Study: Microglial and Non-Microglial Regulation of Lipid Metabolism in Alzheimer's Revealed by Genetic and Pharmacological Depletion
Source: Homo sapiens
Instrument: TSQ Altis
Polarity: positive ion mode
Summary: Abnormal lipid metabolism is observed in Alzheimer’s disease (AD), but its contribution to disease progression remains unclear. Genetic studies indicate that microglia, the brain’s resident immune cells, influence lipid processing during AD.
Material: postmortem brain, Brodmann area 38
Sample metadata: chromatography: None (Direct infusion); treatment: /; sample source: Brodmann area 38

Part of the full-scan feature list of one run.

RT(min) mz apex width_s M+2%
6.16 628.7 3.3e5 4 -
6.16 747.6 3.3e5 14 -
6.16 673.7 2.8e5 11 -
6.16 903.2 2.6e5 4 -
6.17 708.6 8.0e5 66 -
6.17 839.7 6.5e5 6 -
6.17 840.7 6.0e5 6 -
6.17 615.6 4.8e5 7 -
6.17 828.8 2.7e5 27 -
6.17 703.8 2.6e5 9 -
6.17 731.2 2.5e5 6 -
6.19 721.2 4.3e5 6 -
6.19 710.3 3.2e5 8 -
6.19 647.7 3.1e5 10 -
6.19 864.9 3.0e5 10 -
6.19 645.5 3.0e5 8 -
6.19 866.1 2.8e5 6 -
6.19 851.7 2.8e5 18 -
6.19 677.9 2.6e5 30 -
6.19 915.5 2.4e5 8 -
6.19 633.5 2.4e5 6 -
6.19 661.5 2.4e5 10 -
6.20 849.7 4.1e5 14 -
6.20 635.2 3.9e5 6 -
6.20 635.6 3.9e5 34 -
6.20 897.7 3.8e5 25 -
6.20 636.6 3.5e5 4 -
6.20 634.7 3.4e5 6 -
6.20 637.5 3.2e5 8 -
6.20 619.1 3.0e5 8 -
6.20 743.7 2.9e5 6 -
6.20 984.8 2.8e5 10 -
6.20 698.2 2.8e5 20 -
6.20 922.7 2.7e5 20 -
6.20 920.8 2.5e5 14 -
6.20 896.8 2.4e5 8 -
6.20 856.9 2.4e5 6 -
6.21 723.5 1.2e6 5 -
6.21 779.7 7.0e5 35 -
6.21 947.9 3.9e5 12 -
6.21 935.7 3.4e5 8 -
6.21 846.8 3.3e5 19 -
6.21 620.9 3.0e5 14 -
6.21 729.5 2.9e5 18 -
6.21 822.1 2.5e5 6 -
6.21 703.1 2.5e5 12 -
6.21 890.9 2.4e5 12 -
6.23 679.5 8.7e5 10 -
6.23 725.0 3.7e5 4 -
6.23 877.6 3.3e5 8 -
6.23 778.9 3.3e5 12 -
6.23 664.9 3.2e5 6 -
6.23 659.6 3.0e5 6 -
6.23 831.8 2.8e5 19 -
6.23 655.1 2.8e5 3 -
6.23 951.8 2.8e5 7 -
6.23 675.1 2.7e5 8 -
6.23 828.2 2.6e5 13 -
6.23 745.3 2.6e5 5 -
6.23 843.2 2.5e5 7 -
6.23 939.5 2.4e5 6 -
6.24 753.8 5.9e5 6 -
6.24 722.6 4.5e5 6 -
6.24 893.9 3.2e5 10 -
6.24 700.3 3.1e5 10 -
6.24 610.9 2.5e5 5 -
6.24 991.1 2.4e5 2 -
6.25 656.8 3.6e5 7 -
6.25 658.7 2.7e5 8 -
6.28 615.2 3.7e5 5 -
6.33 734.6 8.2e5 17 -
6.35 760.6 3.1e6 19 -
6.35 674.5 7.2e5 14 -
6.39 788.6 9.6e5 21 -
6.41 762.6 6.0e5 18 -
6.43 789.6 3.8e5 20 -
6.95 710.4 5.0e5 5 -
6.96 929.8 3.2e5 2 -
6.96 774.8 2.5e5 4 -
6.97 816.6 3.0e5 2 -
